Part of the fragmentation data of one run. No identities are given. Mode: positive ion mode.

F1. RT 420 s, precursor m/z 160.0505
115.0237 (16), 116.0260 (4), 117.0265 (17), 118.0360 (4), 120.0252 (4), 128.0239 (3), 130.0368 (100), 131.0423 (6), 132.0520 (21), 140.0206 (4), 142.0388 (10), 143.0460 (34), 158.0344 (4), 160.0506 (34)

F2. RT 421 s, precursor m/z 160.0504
105.0381 (5), 115.0234 (25), 117.0270 (17), 118.0321 (5), 129.0271 (3), 130.0360 (100), 131.0428 (8), 132.0526 (25), 142.0384 (8), 143.0447 (28), 158.0322 (5), 160.0498 (25)

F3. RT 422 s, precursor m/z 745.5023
176.9693 (4), 194.9816 (100), 195.9860 (6), 548.4797 (5), 549.4778 (5), 551.5026 (12), 552.5028 (5), 575.5035 (9), 577.5146 (7), 603.5336 (23), 604.5364 (9), 742.4730 (5), 743.4760 (4), 745.4983 (12)

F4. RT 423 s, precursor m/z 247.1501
83.0232 (3), 98.0270 (2), 103.0212 (2), 107.0281 (10), 120.0515 (8), 124.0571 (100), 125.0604 (7), 148.0596 (24), 149.0621 (2), 153.0413 (2), 154.0474 (9), 165.0876 (8), 172.0888 (2), 189.0944 (3)

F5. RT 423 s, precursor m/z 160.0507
103.0225 (5), 105.0362 (4), 115.0234 (17), 117.0285 (14), 118.0380 (3), 130.0365 (100), 131.0423 (13), 132.0522 (28), 133.0550 (4), 140.0215 (3), 142.0401 (6), 143.0461 (47), 160.0491 (34)

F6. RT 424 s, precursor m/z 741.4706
120.9363 (9), 163.9829 (22), 194.9815 (100), 195.9848 (6), 547.4732 (7), 548.4732 (6), 551.5025 (7), 575.5039 (9), 597.4833 (9), 603.5342 (11), 604.5369 (5), 695.4651 (5), 738.5047 (7), 741.4731 (7)

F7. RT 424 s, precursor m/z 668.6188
283.2489 (91), 284.2531 (20), 285.2559 (5), 309.2670 (3), 311.2812 (100), 312.2860 (17), 313.2864 (2), 473.2757 (3), 496.2735 (3), 497.2713 (5), 549.4849 (3), 553.3324 (3), 622.0312 (5), 668.6177 (27)

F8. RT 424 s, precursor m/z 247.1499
83.0242 (4), 91.0193 (2), 98.0259 (4), 103.0199 (2), 107.0290 (5), 120.0499 (12), 124.0572 (100), 125.0573 (3), 148.0609 (23), 153.0434 (3), 154.0507 (3), 165.0897 (9), 189.0911 (2), 190.0962 (2)

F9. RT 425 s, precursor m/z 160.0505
91.0192 (4), 103.0196 (4), 115.0230 (24), 116.0243 (3), 117.0254 (19), 118.0357 (4), 130.0366 (100), 131.0405 (6), 132.0506 (13), 133.0574 (5), 142.0376 (7), 143.0448 (24), 158.0341 (5), 160.0511 (39)

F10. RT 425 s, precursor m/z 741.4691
120.9357 (9), 163.9834 (16), 194.9816 (100), 547.4708 (8), 548.4718 (4), 551.5029 (10), 575.5015 (9), 576.5067 (4), 597.4858 (13), 598.4871 (7), 603.5344 (16), 695.4645 (7), 738.5052 (7), 741.4690 (8)

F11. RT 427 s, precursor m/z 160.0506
115.0235 (18), 117.0260 (15), 118.0325 (3), 130.0364 (100), 131.0422 (14), 132.0515 (23), 142.0376 (6), 143.0452 (26), 144.0499 (3), 160.0503 (33)

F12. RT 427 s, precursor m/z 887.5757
145.0210 (1), 299.2449 (2), 300.2449 (1), 383.2209 (1), 523.4749 (1), 524.4655 (1), 525.4738 (1), 631.3350 (1), 645.3470 (12), 646.3478 (3), 647.3627 (1), 717.4644 (2), 734.4601 (1), 887.5749 (100)

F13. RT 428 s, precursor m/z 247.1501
83.0243 (5), 107.0287 (5), 120.0497 (9), 124.0572 (100), 125.0601 (5), 148.0600 (29), 149.0625 (3), 154.0482 (11), 162.0738 (2), 165.0883 (8), 172.0889 (2), 189.0936 (2)

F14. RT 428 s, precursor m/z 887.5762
163.9832 (1), 194.9840 (1), 299.2474 (2), 383.2100 (1), 524.4694 (1), 631.3352 (1), 645.3511 (8), 646.3543 (2), 647.3552 (1), 659.3646 (1), 717.4651 (1), 738.5070 (1), 761.4966 (1), 887.5754 (100)

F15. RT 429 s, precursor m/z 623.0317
289.9296 (8), 331.9428 (13), 351.9500 (10), 393.9624 (26), 413.9712 (17), 415.9646 (16), 455.9828 (22), 457.9779 (8), 475.9896 (25), 477.9852 (42), 540.0039 (100), 541.0045 (10), 558.0137 (34), 623.0314 (84)

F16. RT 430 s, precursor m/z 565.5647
281.2788 (10), 282.2650 (100), 283.2681 (22), 284.2791 (8), 299.2909 (18), 300.2955 (4), 309.3154 (22), 310.2979 (95), 311.3016 (29), 312.3083 (8), 327.3247 (11), 328.3269 (6), 563.4997 (3), 565.5659 (3)

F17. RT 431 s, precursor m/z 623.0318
289.9308 (7), 331.9441 (11), 351.9500 (9), 393.9628 (25), 413.9696 (16), 415.9655 (16), 455.9818 (20), 457.9770 (8), 475.9898 (20), 477.9857 (35), 540.0038 (100), 541.0051 (10), 558.0146 (33), 623.0320 (84)

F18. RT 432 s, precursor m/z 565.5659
184.8646 (2), 281.2817 (17), 282.2646 (100), 283.2670 (21), 284.2790 (7), 299.2922 (23), 300.2936 (5), 309.3138 (19), 310.2983 (99), 311.3015 (23), 312.3098 (4), 327.3261 (20), 328.3288 (8), 565.5659 (6)

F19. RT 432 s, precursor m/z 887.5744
163.9815 (1), 194.9790 (2), 299.2462 (2), 300.2480 (1), 383.2231 (2), 524.4745 (2), 617.3132 (1), 645.3443 (8), 646.3536 (4), 647.3492 (1), 697.4652 (1), 738.4948 (3), 887.5770 (100)

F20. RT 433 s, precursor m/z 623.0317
289.9290 (6), 331.9431 (12), 351.9494 (9), 393.9635 (24), 413.9700 (13), 415.9657 (14), 455.9821 (21), 457.9777 (6), 475.9896 (25), 477.9848 (37), 540.0038 (100), 541.0085 (8), 558.0150 (33), 623.0317 (85)

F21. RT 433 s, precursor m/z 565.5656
281.2804 (17), 282.2656 (100), 283.2692 (20), 284.2794 (7), 299.2930 (19), 300.2993 (4), 309.3141 (17), 310.2980 (97), 311.3015 (26), 312.3116 (4), 327.3266 (16), 328.3250 (5), 563.4982 (3), 565.5665 (4)

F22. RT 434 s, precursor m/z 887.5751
194.9792 (3), 645.3390 (8), 646.3554 (4), 659.3616 (3), 717.4429 (3), 717.4830 (2), 734.4722 (3), 887.5751 (100)

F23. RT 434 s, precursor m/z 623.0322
289.9300 (9), 331.9425 (13), 351.9509 (10), 393.9632 (25), 413.9708 (16), 415.9664 (16), 455.9826 (20), 457.9776 (5), 475.9896 (24), 477.9848 (37), 540.0034 (100), 541.0057 (9), 558.0153 (34), 623.0309 (78)

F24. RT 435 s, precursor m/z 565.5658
184.8649 (2), 281.2804 (20), 282.2657 (92), 283.2683 (20), 284.2738 (4), 299.2918 (20), 300.2954 (6), 309.3134 (15), 310.2981 (100), 311.3012 (27), 312.3095 (6), 327.3263 (19), 328.3243 (5), 565.5635 (5)

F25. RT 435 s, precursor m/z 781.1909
194.9796 (8), 223.0455 (10), 284.9946 (6), 299.0501 (15), 300.0488 (9), 301.0458 (9), 355.0592 (22), 356.0616 (17), 357.0578 (20), 359.0176 (10), 361.0164 (12), 371.0892 (8), 373.0884 (9), 781.1906 (100)

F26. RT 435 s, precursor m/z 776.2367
223.0452 (31), 225.0266 (13), 281.0359 (13), 284.9954 (18), 299.0486 (41), 300.0497 (12), 355.0600 (100), 356.0625 (33), 357.0572 (14), 359.0190 (37), 360.0186 (13), 371.0918 (22), 429.0823 (16), 430.0851 (12)

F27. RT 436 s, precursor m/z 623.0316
289.9295 (6), 331.9433 (12), 351.9494 (9), 393.9627 (23), 413.9698 (14), 415.9665 (12), 455.9826 (20), 457.9798 (8), 475.9900 (25), 477.9847 (40), 540.0046 (100), 541.0049 (11), 558.0149 (35), 623.0321 (86)

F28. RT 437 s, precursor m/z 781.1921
194.9822 (8), 223.0441 (10), 225.0450 (8), 286.9945 (7), 299.0472 (9), 300.0499 (7), 301.0471 (9), 355.0578 (21), 356.0627 (14), 357.0548 (18), 359.0183 (12), 361.0200 (10), 373.0889 (7), 781.1917 (100)

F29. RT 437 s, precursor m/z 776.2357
223.0455 (30), 225.0272 (13), 281.0369 (14), 284.9958 (23), 299.0488 (42), 300.0511 (12), 301.0475 (11), 355.0609 (100), 356.0621 (35), 357.0612 (26), 359.0190 (39), 360.0204 (13), 371.0931 (31), 429.0808 (20)

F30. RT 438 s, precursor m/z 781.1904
105.0383 (9), 194.9824 (13), 223.0454 (14), 225.0264 (11), 281.0342 (10), 284.9947 (10), 299.0499 (17), 355.0591 (27), 356.0596 (14), 357.0601 (23), 359.0186 (9), 360.0203 (13), 361.0161 (11), 781.1899 (100)

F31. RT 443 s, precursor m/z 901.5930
194.9800 (2), 300.2490 (2), 313.2656 (1), 617.3362 (2), 631.3396 (1), 645.3459 (8), 646.3520 (2), 659.3666 (5), 660.3664 (2), 738.4980 (2), 901.5887 (100)

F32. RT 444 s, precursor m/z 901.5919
64.9374 (1), 127.0116 (1), 163.9815 (2), 194.9818 (2), 299.2479 (2), 314.2688 (2), 437.2018 (1), 617.3229 (2), 645.3476 (5), 646.3334 (3), 734.4871 (1), 901.5914 (100)

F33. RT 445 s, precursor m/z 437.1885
105.0372 (5), 267.1014 (4), 303.1093 (6), 435.1855 (5), 435.2296 (7), 437.1868 (100)

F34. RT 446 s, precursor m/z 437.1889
267.0930 (9), 434.2936 (6), 435.2070 (7), 435.2755 (5), 437.1891 (100)

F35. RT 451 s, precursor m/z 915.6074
194.9829 (2), 299.2491 (1), 300.2488 (1), 327.2755 (1), 328.2820 (1), 551.5035 (1), 552.5137 (1), 645.3484 (7), 646.3568 (3), 673.3767 (4), 674.3848 (1), 915.6079 (100)

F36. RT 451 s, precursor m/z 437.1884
105.0383 (7), 225.0518 (6), 267.0979 (6), 303.1090 (6), 326.2074 (5), 435.2224 (10), 437.1882 (100)

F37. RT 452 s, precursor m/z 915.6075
299.2424 (1), 300.2454 (1), 327.2795 (1), 328.2855 (1), 552.5106 (2), 553.5047 (1), 645.3483 (8), 646.3474 (2), 673.3835 (4), 674.3824 (1), 675.3886 (1), 915.6064 (100)

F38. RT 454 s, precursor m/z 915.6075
194.9809 (3), 327.2781 (3), 328.2845 (2), 552.5045 (1), 631.3284 (2), 645.3496 (6), 646.3500 (2), 673.3817 (4), 674.3807 (2), 915.6066 (100)

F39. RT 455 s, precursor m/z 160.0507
103.0246 (2), 105.0341 (3), 115.0233 (18), 116.0265 (4), 117.0272 (13), 130.0363 (100), 131.0406 (8), 132.0519 (28), 142.0374 (7), 143.0452 (28), 144.0464 (3), 158.0342 (5), 160.0503 (38)

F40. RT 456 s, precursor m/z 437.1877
267.0937 (11), 435.1890 (5), 437.1873 (100)

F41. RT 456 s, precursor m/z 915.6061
145.0229 (1), 194.9831 (2), 327.2800 (1), 631.3312 (3), 645.3497 (6), 646.3541 (2), 673.3771 (2), 687.3959 (2), 855.2137 (2), 857.2098 (2), 915.6071 (100)

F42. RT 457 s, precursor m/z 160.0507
90.0114 (3), 103.0200 (2), 115.0231 (25), 117.0271 (14), 130.0363 (100), 131.0412 (7), 132.0520 (25), 133.0557 (5), 142.0363 (6), 143.0455 (35), 144.0494 (7), 160.0513 (38)

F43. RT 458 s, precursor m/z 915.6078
145.0228 (1), 194.9815 (1), 327.2788 (3), 553.5023 (1), 631.3294 (2), 645.3449 (5), 646.3467 (2), 673.3750 (2), 855.2036 (2), 856.1966 (1), 857.2004 (2), 913.6240 (2), 915.6066 (100)

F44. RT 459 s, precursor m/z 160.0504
90.0124 (3), 115.0231 (18), 116.0225 (2), 117.0259 (11), 118.0324 (5), 120.0233 (3), 130.0358 (100), 131.0432 (10), 132.0518 (24), 133.0567 (2), 142.0394 (3), 143.0456 (28), 158.0336 (4), 160.0499 (23)

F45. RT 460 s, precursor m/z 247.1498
70.0260 (2), 83.0250 (4), 103.0209 (5), 107.0282 (8), 120.0495 (9), 124.0570 (100), 125.0606 (6), 148.0599 (31), 149.0592 (2), 154.0489 (5), 165.0886 (13), 199.0661 (2)

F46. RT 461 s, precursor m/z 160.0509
103.0200 (4), 105.0398 (4), 115.0234 (23), 116.0225 (4), 117.0269 (17), 120.0227 (3), 130.0358 (100), 131.0407 (10), 132.0517 (30), 133.0536 (3), 142.0383 (8), 143.0451 (35), 158.0323 (5), 160.0500 (45)

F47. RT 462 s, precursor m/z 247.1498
83.0253 (5), 107.0280 (9), 120.0502 (6), 124.0571 (100), 125.0611 (8), 148.0605 (35), 149.0632 (2), 154.0492 (4), 165.0885 (11), 172.0896 (2)

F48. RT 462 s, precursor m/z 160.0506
103.0201 (2), 105.0368 (4), 115.0224 (28), 116.0243 (3), 117.0272 (22), 130.0364 (100), 131.0401 (5), 132.0509 (23), 142.0363 (4), 143.0458 (25), 158.0370 (2), 160.0502 (37)

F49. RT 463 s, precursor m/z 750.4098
80.9117 (2), 194.9825 (4), 198.9498 (2), 295.1395 (2), 339.2752 (2), 577.5182 (8), 578.5203 (2), 693.3395 (2), 695.3577 (2), 709.3830 (100), 710.3864 (42), 711.3797 (51), 712.3840 (22), 713.3812 (3)

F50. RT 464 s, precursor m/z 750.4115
190.8817 (2), 194.9817 (5), 195.1142 (2), 198.9544 (4), 313.2626 (2), 577.5166 (7), 578.5115 (3), 693.3549 (3), 695.3461 (2), 709.3821 (100), 710.3848 (58), 711.3839 (69), 712.3839 (20), 713.3852 (6)

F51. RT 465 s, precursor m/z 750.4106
194.9812 (4), 195.1158 (2), 437.1859 (2), 575.5055 (3), 577.5206 (5), 579.5283 (3), 655.3228 (2), 693.3445 (2), 695.3505 (2), 709.3821 (100), 710.3846 (50), 711.3824 (54), 712.3859 (23), 713.3882 (5)

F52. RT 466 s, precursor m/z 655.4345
244.1103 (9), 255.1175 (5), 269.2326 (4), 283.2477 (13), 297.2690 (6), 311.2838 (11), 417.2350 (8), 443.2871 (5), 445.2653 (38), 446.2676 (9), 460.2917 (92), 461.2963 (43), 462.2984 (11), 655.4338 (100)

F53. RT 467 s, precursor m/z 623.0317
289.9288 (7), 331.9433 (14), 351.9512 (11), 353.9463 (6), 393.9630 (30), 413.9700 (17), 415.9647 (17), 455.9823 (21), 475.9897 (26), 477.9847 (40), 540.0041 (100), 541.0099 (8), 558.0149 (34), 623.0320 (77)

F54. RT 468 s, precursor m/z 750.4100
131.0057 (1), 194.9819 (4), 198.9520 (1), 216.9621 (1), 339.2758 (1), 563.5052 (2), 577.5105 (2), 578.5206 (2), 693.3491 (3), 709.3821 (100), 710.3860 (46), 711.3816 (51), 712.3860 (23), 713.3862 (7)

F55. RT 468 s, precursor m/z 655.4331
244.1108 (15), 255.1183 (6), 256.1228 (5), 283.2508 (29), 311.2818 (18), 398.3575 (7), 417.2414 (7), 445.2663 (34), 446.2751 (12), 460.2895 (98), 461.2980 (51), 462.2949 (11), 653.2819 (6), 655.4329 (100)

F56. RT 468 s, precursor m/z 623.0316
289.9305 (8), 331.9430 (16), 351.9505 (10), 393.9632 (26), 413.9711 (17), 415.9650 (15), 455.9825 (22), 457.9778 (7), 475.9893 (27), 477.9839 (43), 540.0032 (100), 541.0063 (8), 558.0153 (37), 623.0313 (81)

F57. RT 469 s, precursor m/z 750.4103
198.9552 (2), 437.1922 (1), 577.5170 (4), 578.5199 (2), 693.3547 (2), 694.3542 (1), 695.3553 (2), 709.2985 (2), 709.3813 (100), 710.3848 (52), 711.3023 (2), 711.3825 (59), 712.3889 (22), 713.3904 (4)

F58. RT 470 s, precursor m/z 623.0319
289.9290 (6), 331.9426 (11), 351.9527 (8), 393.9630 (24), 413.9691 (15), 415.9647 (15), 455.9833 (19), 457.9797 (6), 475.9906 (22), 477.9850 (35), 540.0038 (100), 541.0048 (10), 558.0156 (28), 623.0308 (82)

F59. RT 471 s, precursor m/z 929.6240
645.3434 (10), 763.4534 (2), 929.6218 (100)

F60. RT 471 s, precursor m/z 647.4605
147.0901 (13), 189.1406 (6), 235.0343 (4), 291.0967 (4), 347.1631 (9), 348.1747 (5), 437.1993 (4), 441.2853 (23), 442.2899 (11), 608.4258 (14), 609.4259 (9), 645.3246 (4), 645.5479 (5), 647.4601 (100)

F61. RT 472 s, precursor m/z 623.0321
289.9287 (7), 331.9430 (14), 351.9515 (11), 393.9631 (25), 413.9681 (16), 415.9679 (18), 455.9837 (19), 457.9786 (7), 475.9902 (24), 477.9848 (40), 540.0038 (100), 541.0045 (10), 558.0149 (36), 623.0309 (82)

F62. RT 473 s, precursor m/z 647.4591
147.0914 (6), 244.1155 (3), 291.1013 (7), 292.1047 (5), 347.1653 (21), 348.1696 (3), 385.2184 (4), 403.2361 (4), 441.2896 (21), 442.2894 (4), 592.3941 (5), 608.4245 (20), 609.4232 (5), 647.4609 (100)

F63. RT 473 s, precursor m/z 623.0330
289.9286 (8), 331.9426 (14), 351.9511 (12), 393.9631 (26), 413.9695 (13), 415.9668 (17), 455.9814 (20), 457.9796 (8), 475.9876 (26), 477.9857 (39), 540.0038 (100), 541.0065 (10), 558.0154 (37), 623.0312 (88)

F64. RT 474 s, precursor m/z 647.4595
147.0903 (3), 189.1409 (3), 244.1091 (2), 291.1015 (7), 347.1663 (19), 348.1737 (6), 385.2175 (5), 403.2294 (2), 441.2847 (18), 442.2906 (3), 591.3922 (3), 608.4275 (10), 609.4199 (3), 647.4583 (100)

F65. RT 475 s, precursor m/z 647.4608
147.0907 (6), 189.1416 (6), 235.0352 (3), 244.1165 (4), 291.1031 (6), 347.1678 (19), 385.2209 (4), 403.2306 (3), 441.2867 (15), 442.2842 (3), 591.3943 (6), 608.4189 (6), 609.4255 (3), 647.4577 (100)

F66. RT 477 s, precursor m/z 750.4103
194.9797 (1), 198.9526 (1), 693.3513 (3), 694.3592 (1), 695.3488 (1), 709.3824 (100), 710.3856 (53), 711.3810 (59), 712.3863 (23), 713.3882 (4)

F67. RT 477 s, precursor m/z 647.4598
147.0900 (8), 235.0359 (2), 244.1136 (2), 291.1025 (8), 347.1678 (14), 348.1696 (3), 385.2156 (2), 441.2871 (16), 442.2900 (6), 592.3868 (2), 608.4260 (7), 609.4258 (5), 645.3370 (2), 647.4595 (100)

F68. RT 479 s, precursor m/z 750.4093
194.9818 (2), 283.2475 (2), 311.2840 (1), 693.3535 (3), 695.3467 (1), 709.3823 (100), 710.3849 (56), 711.3826 (53), 712.3855 (22), 713.3905 (2)

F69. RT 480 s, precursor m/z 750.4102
194.9814 (2), 283.2487 (5), 311.2818 (4), 577.5187 (1), 693.3460 (4), 694.3510 (1), 709.3826 (100), 710.3862 (54), 711.3818 (58), 712.3853 (22), 713.3873 (5), 750.4169 (1)

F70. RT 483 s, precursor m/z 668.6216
90.9410 (5), 123.0122 (3), 197.0555 (3), 226.9295 (5), 283.2501 (98), 284.2514 (32), 309.2676 (4), 311.2811 (100), 312.2842 (29), 313.2878 (3), 479.2548 (5), 668.6179 (33)

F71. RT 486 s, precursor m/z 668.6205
283.2489 (100), 284.2533 (16), 285.2543 (3), 309.2708 (4), 311.2829 (91), 312.2854 (20), 571.4689 (5), 668.6199 (35)

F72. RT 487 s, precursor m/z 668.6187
158.9358 (5), 209.0585 (3), 226.9329 (3), 283.2489 (94), 284.2533 (26), 309.2616 (7), 311.2827 (100), 312.2859 (18), 668.6194 (33)

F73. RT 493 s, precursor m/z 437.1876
268.1027 (5), 303.1061 (4), 435.1999 (7), 435.2611 (4), 437.1858 (100)

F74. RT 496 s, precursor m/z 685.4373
311.2793 (1), 685.4374 (100)

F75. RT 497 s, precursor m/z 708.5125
383.1298 (6), 437.1909 (6), 439.1974 (21), 495.2655 (71), 496.2655 (27), 497.2842 (5), 551.3262 (100), 552.3229 (25), 607.3887 (75), 608.3956 (36), 609.4006 (10), 663.4534 (62), 664.4611 (27), 705.3845 (6)

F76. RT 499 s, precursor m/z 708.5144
158.9409 (5), 311.2846 (4), 439.1976 (16), 495.2623 (87), 496.2678 (30), 551.3298 (100), 552.3314 (39), 553.3329 (10), 607.3902 (100), 608.3918 (30), 609.4035 (6), 663.4531 (63), 664.4550 (33), 665.4587 (7)

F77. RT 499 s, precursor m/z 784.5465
105.0372 (74), 122.0665 (100), 123.0712 (10), 124.0568 (60), 125.0571 (8), 439.2003 (9), 495.2606 (32), 496.2649 (11), 551.3273 (49), 552.3297 (17), 607.3907 (54), 608.3911 (23), 663.4540 (41), 664.4575 (31)

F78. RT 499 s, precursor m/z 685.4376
685.4374 (100)

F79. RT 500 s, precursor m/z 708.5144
383.1328 (4), 439.1976 (19), 495.2617 (98), 496.2661 (33), 497.2670 (5), 551.3269 (100), 552.3317 (45), 553.3381 (5), 607.3895 (95), 608.3931 (46), 609.4049 (14), 663.4521 (69), 664.4587 (35), 665.4644 (7)

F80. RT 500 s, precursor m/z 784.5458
105.0376 (100), 122.0664 (85), 124.0573 (47), 125.0554 (5), 194.9804 (10), 495.2634 (35), 496.2629 (11), 551.3310 (35), 552.3307 (22), 607.3917 (49), 608.3973 (16), 663.4563 (40), 664.4544 (16), 665.4589 (6)

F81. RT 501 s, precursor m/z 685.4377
685.4372 (100)

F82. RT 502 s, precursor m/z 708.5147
439.1967 (21), 440.2001 (5), 495.2637 (100), 496.2678 (35), 497.2680 (7), 551.3265 (99), 552.3286 (43), 553.3293 (9), 607.3916 (89), 608.3937 (42), 609.3994 (5), 663.4536 (54), 664.4601 (32), 665.4663 (6)

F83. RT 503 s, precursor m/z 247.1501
83.0230 (3), 107.0286 (4), 120.0493 (3), 124.0573 (100), 125.0600 (3), 148.0597 (28), 149.0671 (1), 165.0884 (11), 189.0919 (2), 206.1213 (1)

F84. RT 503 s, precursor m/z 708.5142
439.1981 (19), 440.2028 (5), 495.2627 (90), 496.2672 (22), 497.2698 (7), 551.3269 (100), 552.3323 (40), 553.3351 (6), 607.3924 (76), 608.3950 (39), 609.3988 (9), 663.4535 (65), 664.4559 (29), 665.4620 (6)

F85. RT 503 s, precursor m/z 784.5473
105.0372 (92), 106.0391 (10), 122.0663 (100), 123.0690 (11), 124.0576 (82), 495.2645 (38), 496.2650 (15), 551.3272 (64), 552.3306 (20), 607.3893 (68), 608.3923 (30), 609.4014 (8), 663.4540 (48), 664.4584 (29)

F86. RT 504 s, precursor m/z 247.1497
83.0242 (7), 107.0280 (6), 124.0573 (100), 148.0596 (29), 154.0451 (2), 165.0884 (10), 166.0932 (2), 189.0944 (2), 206.1207 (1)

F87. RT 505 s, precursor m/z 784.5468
105.0375 (81), 122.0666 (100), 123.0686 (11), 124.0572 (78), 194.9794 (8), 439.1984 (7), 495.2620 (54), 496.2619 (16), 551.3254 (60), 552.3308 (15), 607.3886 (59), 608.3934 (29), 663.4541 (55), 664.4584 (32)

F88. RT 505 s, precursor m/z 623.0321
289.9317 (7), 311.9311 (5), 331.9423 (11), 351.9532 (9), 393.9611 (25), 413.9708 (12), 415.9665 (14), 455.9827 (19), 475.9907 (21), 477.9842 (33), 540.0034 (100), 541.0107 (7), 558.0133 (27), 623.0299 (83)

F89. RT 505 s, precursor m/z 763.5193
101.0378 (100), 102.0420 (8), 102.0922 (5), 194.9807 (5), 198.9520 (16), 495.2629 (15), 496.2635 (6), 551.3217 (13), 552.3266 (7), 607.3875 (13), 608.3914 (7), 663.4540 (7), 664.4565 (6), 760.4822 (6)

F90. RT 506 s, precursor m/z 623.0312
331.9436 (13), 333.9390 (7), 351.9507 (9), 393.9613 (22), 413.9706 (16), 415.9657 (13), 455.9819 (22), 457.9757 (7), 475.9901 (25), 477.9837 (40), 540.0038 (100), 541.0102 (9), 558.0131 (37), 623.0300 (87)

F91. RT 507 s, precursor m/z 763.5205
101.0372 (100), 102.0419 (12), 102.0941 (6), 194.9848 (6), 198.9518 (22), 216.9653 (5), 495.2595 (9), 496.2664 (8), 551.3298 (15), 552.3345 (11), 607.3929 (11), 663.4697 (5)

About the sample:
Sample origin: Staphylococcus sp.
Instrument: impact HD
Study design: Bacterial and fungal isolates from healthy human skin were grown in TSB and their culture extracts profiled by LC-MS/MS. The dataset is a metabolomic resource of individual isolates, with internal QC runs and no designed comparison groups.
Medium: TSB
Material: culture extract of skin isolate
Setting: human skin isolate
Extract: SPE HLB, 100% MeOH elution
Project: Human Skin Microbiome Isolates
MassIVE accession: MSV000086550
